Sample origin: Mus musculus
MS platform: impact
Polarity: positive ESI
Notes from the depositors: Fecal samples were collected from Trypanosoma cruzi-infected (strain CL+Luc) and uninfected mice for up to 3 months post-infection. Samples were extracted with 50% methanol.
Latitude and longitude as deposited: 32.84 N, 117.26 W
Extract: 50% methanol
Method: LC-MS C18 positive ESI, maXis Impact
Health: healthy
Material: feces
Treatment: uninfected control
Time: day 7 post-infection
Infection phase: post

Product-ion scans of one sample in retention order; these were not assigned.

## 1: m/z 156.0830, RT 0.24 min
81.049(124)  82.057(189)  83.065(391)  93.048(291)  95.064(56)  110.075(999)  111.079(54)

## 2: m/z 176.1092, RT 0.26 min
70.070(999)  84.085(43)  86.066(30)  98.064(125)  113.074(406)  114.059(77)  114.076(35)  116.073(97)  130.101(79)  131.022(34)  158.096(35)  159.079(89)

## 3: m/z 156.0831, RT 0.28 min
70.071(38)  81.050(138)  82.019(37)  82.056(258)  83.065(381)  84.068(49)  86.996(84)  93.049(351)  94.051(35)  95.065(202)  100.027(31)  105.006(99)  110.075(999)  111.059(125)  111.078(57)  113.013(36)  123.015(49)  128.022(79)

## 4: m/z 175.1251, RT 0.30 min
70.070(999)  71.072(70)  84.083(97)  84.963(116)  86.996(63)  98.064(114)  98.980(58)  105.005(118)  113.074(226)  114.058(70)  116.020(43)  116.071(93)  119.022(40)  128.022(41)  130.101(149)  131.022(120)  132.020(42)  135.003(52)  149.030(41)  158.095(55)  159.077(97)  162.999(53)

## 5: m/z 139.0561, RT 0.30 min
66.038(66)  81.048(155)  93.049(999)  94.052(115)  95.064(196)  97.043(32)  105.006(32)  119.036(44)  121.042(566)  122.046(57)  137.048(61)  139.054(118)

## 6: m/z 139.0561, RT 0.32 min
66.039(63)  81.049(198)  86.998(32)  93.048(999)  94.052(66)  95.064(158)  103.058(54)  110.038(50)  119.039(43)  121.043(612)  122.046(55)  137.049(85)  139.053(175)

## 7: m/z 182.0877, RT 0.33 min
77.043(56)  91.058(999)  92.062(40)  95.053(508)  103.057(30)  104.111(70)  105.049(103)  107.053(187)  109.069(41)  113.012(156)  118.068(77)  119.053(694)  120.057(41)  123.007(41)  123.047(508)  131.022(239)  132.024(32)  136.079(728)  137.080(46)  147.048(80)  149.032(215)

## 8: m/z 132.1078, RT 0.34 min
69.074(96)  70.070(106)  84.047(57)  84.084(134)  86.101(999)  87.106(65)  128.990(47)  132.104(61)

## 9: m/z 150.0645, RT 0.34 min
61.016(159)  68.987(243)  82.019(131)  84.049(999)  85.052(67)  86.997(575)  87.030(81)  87.997(83)  88.994(65)  96.992(233)  100.028(142)  102.059(120)  105.007(672)  106.007(164)  110.012(201)  110.039(102)  118.037(90)  123.017(280)  128.021(442)  133.035(108)  135.034(245)  146.032(126)

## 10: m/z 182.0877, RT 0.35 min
77.043(47)  91.058(999)  92.062(43)  95.053(472)  103.058(33)  105.048(116)  107.053(169)  109.068(40)  113.012(89)  118.069(88)  119.052(603)  120.056(45)  123.047(536)  131.022(199)  136.079(695)  137.083(39)  147.047(69)  149.032(137)  154.037(31)

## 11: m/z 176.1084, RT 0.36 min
70.070(999)  71.054(47)  71.072(50)  84.086(70)  84.964(164)  86.065(50)  86.994(53)  87.047(53)  98.064(117)  102.973(52)  113.012(108)  113.074(507)  116.073(87)  128.073(49)  130.096(51)  131.021(191)  132.024(77)  133.027(49)  147.001(51)  149.031(119)  150.035(52)  159.082(131)

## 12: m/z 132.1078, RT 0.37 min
69.074(103)  70.071(48)  84.084(88)  86.100(999)  87.103(107)  107.003(35)  128.990(35)

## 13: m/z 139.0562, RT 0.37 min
66.039(71)  81.049(113)  91.058(38)  93.049(999)  94.052(101)  95.065(160)  103.058(35)  105.048(37)  110.039(148)  119.039(107)  121.043(522)  122.046(30)  137.049(197)  139.053(116)

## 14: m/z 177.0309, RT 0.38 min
70.070(999)  84.965(110)  85.016(68)  86.997(156)  98.063(128)  103.027(78)  105.007(257)  113.011(192)  113.074(271)  114.010(52)  116.074(99)  121.037(89)  123.015(80)  128.991(78)  130.093(100)  131.022(376)  132.027(83)  149.033(290)  150.034(57)  151.032(57)  159.079(108)  165.011(52)

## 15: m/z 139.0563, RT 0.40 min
66.039(38)  81.049(107)  82.045(31)  93.048(999)  94.049(72)  95.064(117)  110.039(113)  119.039(108)  120.040(31)  121.043(579)  122.044(41)  137.048(194)  139.053(145)

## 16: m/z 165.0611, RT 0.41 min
77.042(231)  84.047(60)  84.962(143)  91.057(276)  92.062(57)  95.052(999)  96.052(55)  102.058(69)  103.057(105)  105.048(372)  119.024(96)  119.051(311)  120.083(90)  123.048(388)  124.054(164)  135.034(100)  135.095(55)  147.048(60)  149.047(306)

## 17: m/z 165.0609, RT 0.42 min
77.043(229)  79.036(50)  84.964(226)  91.059(310)  95.053(999)  103.057(91)  105.048(520)  106.050(46)  119.052(334)  120.060(106)  120.084(70)  123.048(426)  124.054(307)  135.032(75)  149.048(483)  150.055(49)

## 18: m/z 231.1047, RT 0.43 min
70.069(238)  84.085(161)  86.100(177)  88.042(229)  100.079(426)  110.027(151)  113.011(162)  116.074(865)  117.006(110)  125.075(615)  131.022(412)  142.089(122)  149.032(264)  151.030(114)  157.039(120)  171.079(324)  175.049(148)  177.028(168)  184.136(122)  196.063(999)  203.042(108)  229.156(144)

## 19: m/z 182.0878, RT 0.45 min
91.058(999)  92.061(52)  95.053(410)  105.048(134)  107.052(165)  109.069(51)  113.012(31)  118.068(70)  119.052(646)  120.057(38)  123.047(483)  124.051(32)  131.022(66)  136.079(748)  137.081(42)  147.047(81)  149.033(73)

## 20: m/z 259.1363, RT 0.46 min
84.049(85)  84.085(999)  86.100(333)  113.012(182)  114.059(110)  131.022(523)  132.023(86)  132.105(337)  133.019(95)  142.053(132)  149.033(481)  151.030(86)  159.018(109)  168.104(144)  170.084(141)  177.027(160)  195.015(99)  195.039(101)  195.116(565)  213.026(206)  213.126(417)  231.036(382)

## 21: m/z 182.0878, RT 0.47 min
77.043(38)  91.058(999)  92.062(44)  95.053(432)  103.058(35)  105.048(116)  107.053(184)  109.068(43)  118.069(68)  119.052(566)  120.056(41)  123.047(462)  131.022(53)  136.079(609)  137.081(37)  147.047(67)  149.033(42)

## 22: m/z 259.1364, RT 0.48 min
84.085(999)  86.100(365)  113.012(198)  114.059(94)  131.022(442)  132.105(262)  133.019(69)  142.053(145)  149.032(364)  151.033(67)  159.018(129)  161.031(64)  168.104(168)  170.084(191)  177.027(211)  195.017(75)  195.115(526)  213.027(192)  213.126(392)  231.038(279)  233.039(80)  241.024(62)

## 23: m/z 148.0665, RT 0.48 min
65.043(45)  67.059(44)  82.018(56)  84.048(999)  84.085(698)  85.093(49)  86.995(78)  91.058(222)  102.062(60)  105.005(124)  119.049(139)

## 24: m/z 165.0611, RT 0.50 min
65.042(33)  77.043(253)  84.964(88)  91.058(385)  94.046(61)  95.053(999)  96.058(60)  103.060(96)  105.049(589)  106.052(51)  119.052(260)  120.057(38)  123.047(363)  124.053(146)  147.048(50)  149.049(200)  150.054(30)  153.046(34)

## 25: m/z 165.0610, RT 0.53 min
77.044(215)  84.963(76)  91.058(297)  94.045(30)  95.053(999)  96.056(40)  103.057(59)  105.049(605)  106.053(32)  109.069(47)  119.052(306)  120.056(43)  120.085(31)  123.047(326)  124.051(62)  135.033(34)  149.049(137)

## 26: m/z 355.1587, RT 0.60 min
86.101(746)  130.089(41)  132.105(999)  133.109(57)  134.049(32)  138.058(49)  144.067(68)  162.058(556)  163.063(51)  168.068(30)  206.045(41)

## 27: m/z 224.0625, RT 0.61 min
106.069(45)  116.052(99)  134.063(193)  144.048(192)  162.058(999)  163.061(67)  164.037(79)

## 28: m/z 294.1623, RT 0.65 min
88.044(248)  138.058(429)  144.068(168)  144.106(207)  162.058(282)  194.033(309)  196.048(707)  197.051(153)  204.016(356)  218.030(179)  222.027(999)  223.028(308)  230.141(213)  236.044(493)  238.057(384)  240.037(421)  246.028(202)  250.022(844)  251.025(207)  252.018(173)  264.037(480)  266.032(156)

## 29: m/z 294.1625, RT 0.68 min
84.085(185)  88.043(189)  138.057(247)  144.106(168)  162.057(274)  194.033(436)  196.047(431)  204.017(312)  220.045(148)  222.027(999)  223.030(209)  230.142(166)  232.012(164)  236.042(417)  237.044(151)  238.058(412)  240.038(459)  241.039(152)  250.022(697)  251.024(159)  264.039(506)  265.039(170)

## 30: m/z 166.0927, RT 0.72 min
77.043(43)  79.059(48)  91.058(78)  93.073(59)  95.053(40)  103.058(732)  104.060(56)  105.048(122)  120.084(999)  121.087(71)
